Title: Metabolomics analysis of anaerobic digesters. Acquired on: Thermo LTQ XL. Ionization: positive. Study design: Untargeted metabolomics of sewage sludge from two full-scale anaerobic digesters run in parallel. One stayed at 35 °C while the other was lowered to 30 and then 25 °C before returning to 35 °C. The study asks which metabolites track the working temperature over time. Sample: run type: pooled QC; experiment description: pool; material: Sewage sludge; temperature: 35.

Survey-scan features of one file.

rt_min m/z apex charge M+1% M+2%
20.00 286.107 3.5e4 - - -
20.00 286.120 3.4e4 1 29 -
20.02 146.099 2.0e4 - - -
20.02 130.161 1.6e4 - - -
20.02 124.095 1.4e4 - - -
20.03 325.073 3.4e4 - - -
20.03 163.132 1.0e4 - - -
20.03 157.974 9.7e3 - - -
20.05 324.061 9.1e3 - - -
20.06 123.091 3.5e5 - - -
20.06 289.113 1.5e4 - - -
20.08 64.015 2.3e5 - - -
20.08 286.129 1.3e4 - - -
20.09 164.124 1.5e4 - - -
20.11 358.367 8.6e3 - - -
20.12 164.106 1.2e5 - - -
20.12 146.094 3.0e4 - - -
20.12 289.113 1.4e4 - - -
20.12 158.985 1.0e4 - - -
20.12 104.107 9.9e3 - - -
20.14 164.049 2.5e4 - - -
20.14 98.975 1.5e4 - - -
20.14 124.087 1.2e4 - - -
20.14 241.049 9.6e3 - - -
20.15 294.895 1.0e4 - - -
20.17 286.122 4.1e4 - - -
20.17 59.061 2.3e4 - - -
20.17 118.086 1.6e4 - - -
20.18 286.108 3.8e4 - - -
20.18 196.918 3.0e4 - - -
20.18 204.995 8.4e3 - - -
20.20 77.071 8.8e3 - - -
20.23 123.091 3.3e5 - - -
20.23 64.015 2.4e5 - - -
20.23 310.092 1.1e4 - - -
20.23 193.142 1.1e4 - - -
20.23 241.528 1.1e4 - - -
20.24 112.895 8.2e3 - - -
20.26 164.080 2.2e4 - - -
20.26 164.140 1.9e4 - - -
20.27 268.097 4.0e4 - - -
20.27 164.120 2.2e4 - - -
20.27 66.150 9.0e3 - - -
20.29 164.128 1.1e4 - - -
20.30 253.939 1.1e4 - - -
20.30 182.031 1.1e4 - - -
20.32 326.068 2.4e4 - - -
20.32 124.087 9.5e3 - - -
20.32 309.095 8.4e3 - - -
20.33 146.099 1.0e4 - - -
20.33 164.133 1.0e4 - - -
20.35 166.113 2.6e4 - - -
20.35 165.050 9.9e3 - - -
20.35 553.207 9.7e3 - - -
20.35 193.143 9.2e3 - - -
20.35 463.304 9.0e3 - - -
20.36 286.128 1.2e4 - - -
20.36 309.099 1.1e4 - - -
20.36 98.975 9.8e3 - - -
20.36 168.122 9.0e3 - - -
20.36 222.152 8.9e3 - - -
20.36 324.061 8.2e3 - - -
20.38 164.140 2.4e4 - - -
20.39 260.044 9.9e3 - - -
20.39 77.004 8.5e3 - - -
20.41 164.106 9.1e4 - - -
20.41 164.103 3.8e4 - - -
20.41 164.102 2.7e4 - - -
20.41 146.099 2.0e4 - - -
20.41 101.071 1.7e4 - - -
20.41 89.071 9.2e3 - - -
20.42 255.955 8.5e3 - - -
20.44 165.107 2.8e4 - - -
20.44 164.079 2.4e4 - - -
20.44 164.127 1.2e4 - - -
20.51 164.103 5.3e4 - - -
20.51 268.097 3.2e4 - - -
20.51 325.073 3.1e4 - - -
20.51 286.127 1.6e4 - - -
20.51 81.988 1.4e4 - - -
20.51 164.091 1.2e4 - - -
20.51 218.996 1.1e4 - - -
20.51 100.112 9.7e3 - - -
20.51 324.061 8.7e3 - - -
20.53 164.091 9.2e3 - - -
20.54 164.130 8.4e3 - - -
20.57 253.939 8.9e3 - - -
20.59 164.106 9.0e4 - - -
20.59 146.094 2.7e4 - - -
20.59 146.099 1.8e4 - - -
20.59 222.152 9.4e3 - - -
20.59 158.985 8.2e3 - - -
20.60 267.172 9.1e3 - - -
20.60 104.107 8.2e3 - - -
20.63 164.107 1.1e5 - - -
20.63 286.121 3.7e4 - - -
20.63 286.106 3.1e4 - - -
20.63 326.067 2.4e4 - - -
20.63 164.097 1.7e4 - - -
20.63 99.091 1.4e4 - - -
20.63 398.002 1.0e4 - - -
20.63 200.996 8.5e3 - - -
20.65 75.099 9.7e3 - - -
20.65 130.492 9.1e3 - - -
20.66 164.049 2.7e4 - - -
20.66 211.505 1.3e4 - - -
20.66 204.995 9.2e3 - - -
20.68 140.001 1.7e5 1 4 -
20.68 164.106 1.1e5 - - -
20.69 124.095 1.8e4 - - -
20.69 149.117 8.5e3 - - -
20.69 104.992 8.4e3 - - -
20.71 325.073 3.3e4 - - -
20.71 114.091 2.5e4 - - -
20.71 288.117 2.3e4 - - -
20.71 98.975 9.5e3 - - -
20.72 64.015 2.2e5 - - -
20.72 269.100 1.0e4 - - -
20.72 81.988 8.6e3 - - -
20.72 89.071 8.3e3 - - -
20.74 268.103 3.5e4 - - -
20.74 81.987 1.5e4 - - -
20.75 101.071 1.6e4 - - -
20.75 158.153 1.1e4 - - -
20.75 83.060 9.3e3 - - -
20.77 164.106 1.5e5 - - -
20.77 286.107 3.9e4 - - -
20.77 146.093 2.3e4 - - -
20.77 297.991 2.3e4 - - -
20.77 309.098 8.8e3 - - -
20.80 114.091 1.7e4 - - -
20.81 164.116 6.0e4 - - -
20.83 75.099 9.6e3 - - -
20.83 105.042 9.1e3 - - -
20.83 158.986 9.1e3 - - -
20.84 289.112 1.3e4 - - -
20.86 120.966 1.9e4 - - -
20.86 164.087 9.5e3 - - -
20.87 286.099 1.4e4 - - -
20.87 326.064 1.3e4 - - -
20.87 193.144 9.3e3 - - -
20.89 288.121 8.2e3 - - -
20.90 306.264 8.9e3 - - -
20.92 310.091 1.2e4 - - -
20.93 79.989 3.5e5 - - -
20.93 176.139 1.2e4 - - -
20.96 309.098 1.5e4 - - -
20.97 75.099 1.1e4 - - -
20.99 286.108 3.1e4 - - -
20.99 324.062 1.0e4 - - -
20.99 571.219 8.6e3 - - -
21.02 114.091 1.9e4 - - -
21.03 164.128 1.7e4 - - -
21.05 123.091 2.9e5 1 4 -
21.06 74.096 3.3e5 - - -
21.06 81.987 2.1e4 - - -
21.06 99.091 1.5e4 - - -
21.08 164.140 2.4e4 - - -
21.09 164.116 5.9e4 - - -
21.09 286.121 3.7e4 - - -
21.09 286.106 3.4e4 - - -
21.09 101.071 2.3e4 - - -
21.11 182.031 1.1e4 - - -
21.12 166.107 3.1e5 - - -
21.14 287.121 1.3e4 - - -
21.15 146.099 1.9e4 - - -
21.15 269.101 9.4e3 - - -
21.17 79.989 3.5e5 - - -
21.17 123.091 3.2e5 - - -
21.17 83.060 8.3e3 - - -
21.21 286.120 4.0e4 - - -
21.21 158.985 1.2e4 - - -
21.21 398.002 1.0e4 - - -
21.21 195.122 8.2e3 - - -
21.23 64.015 2.5e5 - - -
21.23 104.992 1.3e4 - - -
21.23 89.071 1.0e4 - - -
21.23 195.087 8.4e3 - - -
21.24 150.094 2.6e4 - - -
21.24 236.945 8.4e3 - - -
21.26 60.044 3.2e5 - - -
21.27 268.096 3.5e4 - - -
21.27 193.143 9.7e3 - - -
21.30 74.096 3.5e5 - - -
21.32 164.122 2.2e4 - - -
21.32 164.094 1.5e4 - - -
21.32 447.640 1.0e4 - - -
21.32 310.091 8.9e3 - - -
21.33 286.106 4.3e4 - - -
21.33 289.113 1.6e4 - - -
21.33 232.018 1.1e4 - - -
21.33 222.152 9.6e3 - - -
21.35 449.216 2.4e4 - - -
21.38 286.122 3.7e4 - - -
21.38 178.125 3.7e4 - - -
21.38 164.079 2.1e4 - - -
21.38 130.161 1.1e4 - - -
21.38 158.153 1.0e4 - - -
21.39 166.106 3.4e5 - - -
21.39 164.107 1.5e5 - - -
